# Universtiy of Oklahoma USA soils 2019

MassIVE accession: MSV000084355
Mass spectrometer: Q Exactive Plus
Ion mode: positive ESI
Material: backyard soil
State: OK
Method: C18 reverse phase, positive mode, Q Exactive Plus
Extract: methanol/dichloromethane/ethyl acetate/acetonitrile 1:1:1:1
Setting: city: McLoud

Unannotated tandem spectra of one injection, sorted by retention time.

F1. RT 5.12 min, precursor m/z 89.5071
| m/z | rel. int. |
|---|---|
| 61.0291 | 29 |
| 72.0449 | 10 |
| 72.0813 | 100 |
| 82.8688 | 5 |

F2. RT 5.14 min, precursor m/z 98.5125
| m/z | rel. int. |
|---|---|
| 56.9655 | 100 |

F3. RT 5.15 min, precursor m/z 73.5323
| m/z | rel. int. |
|---|---|
| 51.3941 | 9 |
| 56.0502 | 100 |
| 57.0342 | 38 |
| 61.9550 | 10 |
| 63.2776 | 10 |
| 71.5703 | 11 |
| 71.5735 | 13 |

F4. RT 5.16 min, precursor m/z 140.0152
| m/z | rel. int. |
|---|---|
| 56.9655 | 32 |
| 57.9354 | 3 |
| 74.0969 | 100 |
| 114.0892 | 8 |
| 116.9720 | 12 |

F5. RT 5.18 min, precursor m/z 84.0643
| m/z | rel. int. |
|---|---|
| 56.0502 | 100 |
| 62.9361 | 3 |
| 70.9500 | 3 |

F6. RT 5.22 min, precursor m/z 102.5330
| m/z | rel. int. |
|---|---|
| 56.9655 | 100 |
| 70.0130 | 9 |
| 79.0184 | 42 |
| 88.0236 | 18 |

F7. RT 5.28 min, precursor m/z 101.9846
| m/z | rel. int. |
|---|---|
| 56.9655 | 100 |
| 70.0132 | 13 |
| 79.0184 | 47 |
| 88.0236 | 19 |

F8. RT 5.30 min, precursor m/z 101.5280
| m/z | rel. int. |
|---|---|
| 56.9655 | 100 |
| 59.0610 | 2 |
| 70.0131 | 18 |
| 79.0183 | 51 |
| 88.0235 | 16 |

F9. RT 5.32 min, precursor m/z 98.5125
| m/z | rel. int. |
|---|---|
| 56.9655 | 100 |

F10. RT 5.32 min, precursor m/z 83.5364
| m/z | rel. int. |
|---|---|
| 51.9088 | 34 |
| 56.0502 | 100 |
| 71.1601 | 82 |
| 71.1638 | 84 |
| 72.5208 | 40 |

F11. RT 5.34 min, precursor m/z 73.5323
| m/z | rel. int. |
|---|---|
| 55.3246 | 8 |
| 56.0502 | 100 |
| 57.0342 | 50 |
| 71.5732 | 17 |

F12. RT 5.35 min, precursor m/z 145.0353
| m/z | rel. int. |
|---|---|
| 60.9871 | 5 |
| 62.9298 | 2 |
| 78.9975 | 6 |
| 97.0079 | 11 |
| 104.0089 | 3 |
| 121.9663 | 6 |
| 122.0193 | 100 |
| 140.0298 | 2 |
| 145.0351 | 15 |

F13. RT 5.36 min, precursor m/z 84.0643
| m/z | rel. int. |
|---|---|
| 56.0502 | 100 |
| 67.0547 | 6 |

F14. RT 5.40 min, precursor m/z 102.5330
| m/z | rel. int. |
|---|---|
| 56.9655 | 100 |
| 70.0133 | 14 |
| 79.0184 | 41 |
| 88.0236 | 20 |

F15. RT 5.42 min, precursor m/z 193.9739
| m/z | rel. int. |
|---|---|
| 56.9655 | 3 |
| 58.0658 | 24 |
| 107.0494 | 16 |
| 135.0440 | 100 |
| 170.9576 | 3 |
| 176.0698 | 2 |

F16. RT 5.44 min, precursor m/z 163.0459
| m/z | rel. int. |
|---|---|
| 80.9454 | 6 |
| 84.9600 | 4 |
| 105.0338 | 6 |
| 116.9662 | 9 |
| 122.0190 | 7 |
| 138.0343 | 7 |
| 139.9821 | 18 |
| 140.0297 | 100 |
| 163.0456 | 58 |

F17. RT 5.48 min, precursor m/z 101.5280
| m/z | rel. int. |
|---|---|
| 56.9655 | 100 |
| 59.0610 | 3 |
| 70.0131 | 17 |
| 79.0183 | 49 |
| 88.0235 | 17 |

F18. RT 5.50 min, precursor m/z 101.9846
| m/z | rel. int. |
|---|---|
| 56.9655 | 100 |
| 70.0131 | 17 |
| 79.0184 | 47 |
| 88.0235 | 25 |

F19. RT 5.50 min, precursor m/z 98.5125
| m/z | rel. int. |
|---|---|
| 56.9655 | 100 |
| 70.0657 | 3 |

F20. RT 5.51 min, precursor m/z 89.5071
| m/z | rel. int. |
|---|---|
| 50.0457 | 5 |
| 61.0291 | 21 |
| 72.0449 | 13 |
| 72.0813 | 100 |

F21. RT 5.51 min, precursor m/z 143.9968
| m/z | rel. int. |
|---|---|
| 70.0656 | 4 |
| 84.9601 | 100 |
| 85.0406 | 2 |
| 98.0603 | 14 |
| 98.0965 | 11 |
| 102.9703 | 15 |
| 120.9809 | 3 |
| 125.9863 | 3 |
| 143.9968 | 3 |

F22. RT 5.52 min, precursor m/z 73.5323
| m/z | rel. int. |
|---|---|
| 56.0502 | 100 |
| 57.0341 | 40 |
| 67.9598 | 9 |
| 70.7345 | 37 |
| 70.7379 | 12 |

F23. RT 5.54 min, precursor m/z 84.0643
| m/z | rel. int. |
|---|---|
| 56.0502 | 100 |

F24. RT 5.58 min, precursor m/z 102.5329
| m/z | rel. int. |
|---|---|
| 56.9655 | 100 |
| 70.0132 | 12 |
| 79.0184 | 42 |
| 88.0236 | 18 |

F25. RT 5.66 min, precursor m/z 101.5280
| m/z | rel. int. |
|---|---|
| 56.9655 | 100 |
| 59.0610 | 3 |
| 70.0131 | 17 |
| 79.0183 | 48 |
| 88.0235 | 16 |

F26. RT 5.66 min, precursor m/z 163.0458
| m/z | rel. int. |
|---|---|
| 80.9455 | 4 |
| 84.9602 | 5 |
| 105.0337 | 9 |
| 116.9664 | 7 |
| 122.0195 | 5 |
| 138.0339 | 6 |
| 139.9820 | 13 |
| 140.0297 | 100 |
| 163.0457 | 59 |

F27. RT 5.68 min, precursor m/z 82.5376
| m/z | rel. int. |
|---|---|
| 55.0550 | 91 |
| 58.5408 | 25 |
| 63.2250 | 22 |
| 70.9349 | 100 |
| 80.7770 | 22 |

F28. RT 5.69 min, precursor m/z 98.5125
| m/z | rel. int. |
|---|---|
| 56.9655 | 100 |
| 70.0657 | 3 |

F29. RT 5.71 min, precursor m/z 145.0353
| m/z | rel. int. |
|---|---|
| 60.9872 | 4 |
| 62.9297 | 3 |
| 78.9976 | 7 |
| 97.0080 | 11 |
| 104.0088 | 4 |
| 121.9663 | 8 |
| 122.0193 | 100 |
| 145.0352 | 18 |

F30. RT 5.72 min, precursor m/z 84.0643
| m/z | rel. int. |
|---|---|
| 56.0502 | 100 |
| 59.9974 | 4 |

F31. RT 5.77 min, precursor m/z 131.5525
| m/z | rel. int. |
|---|---|
| 60.9871 | 5 |
| 69.0705 | 3 |
| 78.9977 | 5 |
| 80.9932 | 5 |
| 86.0969 | 58 |
| 97.0080 | 13 |
| 99.0036 | 51 |
| 104.0091 | 3 |
| 122.0193 | 100 |

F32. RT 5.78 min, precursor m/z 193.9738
| m/z | rel. int. |
|---|---|
| 58.0658 | 27 |
| 107.0494 | 17 |
| 135.0440 | 100 |
| 152.9470 | 3 |

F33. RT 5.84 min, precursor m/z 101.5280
| m/z | rel. int. |
|---|---|
| 56.9655 | 100 |
| 59.0610 | 4 |
| 70.0131 | 16 |
| 79.0183 | 50 |
| 88.0235 | 16 |

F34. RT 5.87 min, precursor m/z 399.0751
| m/z | rel. int. |
|---|---|
| 53.0392 | 3 |
| 56.9655 | 24 |
| 84.9601 | 10 |
| 95.0496 | 3 |
| 105.0337 | 72 |
| 149.0596 | 59 |
| 160.9910 | 3 |
| 179.0013 | 19 |
| 197.0121 | 81 |
| 202.0164 | 3 |
| 215.0224 | 24 |
| 220.0279 | 14 |
| 238.0385 | 3 |
| 267.0538 | 14 |
| 285.0648 | 3 |
| 371.0795 | 20 |
| 399.0744 | 100 |

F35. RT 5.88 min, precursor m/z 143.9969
| m/z | rel. int. |
|---|---|
| 56.9655 | 2 |
| 70.0658 | 5 |
| 84.9601 | 100 |
| 85.0402 | 4 |
| 98.0604 | 16 |
| 98.0970 | 5 |
| 102.9708 | 20 |
| 120.9814 | 3 |
| 125.9863 | 5 |

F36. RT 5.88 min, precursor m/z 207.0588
| m/z | rel. int. |
|---|---|
| 56.9656 | 7 |
| 60.9555 | 4 |
| 83.0608 | 5 |
| 124.0867 | 8 |
| 128.0175 | 5 |
| 148.0865 | 7 |
| 154.9569 | 22 |
| 163.9624 | 100 |
| 165.1135 | 9 |
| 166.0973 | 6 |
| 172.9678 | 38 |
| 182.0712 | 4 |

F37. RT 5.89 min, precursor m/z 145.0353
| m/z | rel. int. |
|---|---|
| 60.9871 | 4 |
| 62.9297 | 4 |
| 78.9976 | 7 |
| 84.9600 | 2 |
| 97.0079 | 12 |
| 104.0087 | 4 |
| 120.0235 | 2 |
| 121.9662 | 9 |
| 122.0193 | 100 |
| 140.0299 | 3 |
| 145.0351 | 21 |

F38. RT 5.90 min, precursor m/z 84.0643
| m/z | rel. int. |
|---|---|
| 56.0502 | 100 |

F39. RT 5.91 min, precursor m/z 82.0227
| m/z | rel. int. |
|---|---|
| 56.9655 | 100 |
| 58.5052 | 7 |
| 67.5105 | 14 |
| 71.4138 | 13 |
| 71.6047 | 6 |
| 76.5157 | 7 |

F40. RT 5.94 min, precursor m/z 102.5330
| m/z | rel. int. |
|---|---|
| 56.9655 | 100 |
| 70.0131 | 15 |
| 79.0183 | 39 |
| 88.0235 | 19 |

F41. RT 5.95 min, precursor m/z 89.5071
| m/z | rel. int. |
|---|---|
| 61.0290 | 31 |
| 70.0657 | 6 |
| 72.0451 | 23 |
| 72.0813 | 100 |

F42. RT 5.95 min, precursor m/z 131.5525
| m/z | rel. int. |
|---|---|
| 69.0705 | 5 |
| 78.9975 | 5 |
| 80.9932 | 5 |
| 86.0968 | 57 |
| 97.0079 | 12 |
| 99.0035 | 49 |
| 104.0090 | 4 |
| 122.0193 | 100 |

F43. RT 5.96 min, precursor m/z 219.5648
| m/z | rel. int. |
|---|---|
| 53.0393 | 5 |
| 56.9655 | 15 |
| 95.0495 | 11 |
| 105.0337 | 100 |
| 106.0369 | 5 |
| 119.0016 | 3 |
| 163.0277 | 6 |
| 179.0013 | 6 |
| 197.0119 | 29 |
| 215.0223 | 8 |

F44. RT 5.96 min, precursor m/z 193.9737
| m/z | rel. int. |
|---|---|
| 58.0658 | 25 |
| 107.0493 | 18 |
| 135.0440 | 100 |
| 152.9467 | 3 |

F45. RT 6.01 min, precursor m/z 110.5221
| m/z | rel. int. |
|---|---|
| 56.9655 | 13 |
| 60.0451 | 7 |
| 69.0453 | 4 |
| 72.9376 | 9 |
| 77.9993 | 11 |
| 79.0184 | 4 |
| 87.0044 | 100 |
| 88.0046 | 22 |
| 88.0236 | 14 |
| 90.9480 | 5 |
| 96.0096 | 12 |
| 97.0098 | 12 |
| 97.0286 | 4 |
| 99.0141 | 6 |

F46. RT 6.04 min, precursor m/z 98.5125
| m/z | rel. int. |
|---|---|
| 56.9655 | 100 |
| 57.0455 | 4 |
| 70.0658 | 3 |

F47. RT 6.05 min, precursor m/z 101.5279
| m/z | rel. int. |
|---|---|
| 56.9655 | 100 |
| 59.0610 | 4 |
| 70.0131 | 17 |
| 79.0183 | 48 |
| 88.0235 | 17 |

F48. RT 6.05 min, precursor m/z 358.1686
| m/z | rel. int. |
|---|---|
| 56.9655 | 9 |
| 245.1212 | 3 |
| 256.0613 | 4 |
| 263.1309 | 5 |
| 281.1414 | 6 |
| 291.1253 | 3 |
| 317.1408 | 34 |
| 323.1526 | 3 |
| 326.1467 | 26 |
| 335.1523 | 100 |
| 337.6554 | 14 |
| 338.1555 | 3 |
| 346.6595 | 5 |
| 353.1630 | 20 |
| 358.1682 | 30 |

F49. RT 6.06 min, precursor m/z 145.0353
| m/z | rel. int. |
|---|---|
| 60.9872 | 3 |
| 62.9297 | 5 |
| 78.9975 | 6 |
| 84.9602 | 2 |
| 97.0079 | 14 |
| 104.0088 | 4 |
| 120.0236 | 2 |
| 121.9662 | 12 |
| 122.0193 | 100 |
| 140.0296 | 2 |
| 145.0351 | 23 |

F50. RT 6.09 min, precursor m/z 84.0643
| m/z | rel. int. |
|---|---|
| 56.0502 | 100 |

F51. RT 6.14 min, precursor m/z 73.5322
| m/z | rel. int. |
|---|---|
| 51.7820 | 11 |
| 54.3227 | 11 |
| 56.0502 | 100 |
| 57.0341 | 38 |
| 64.7872 | 10 |
| 70.7881 | 9 |
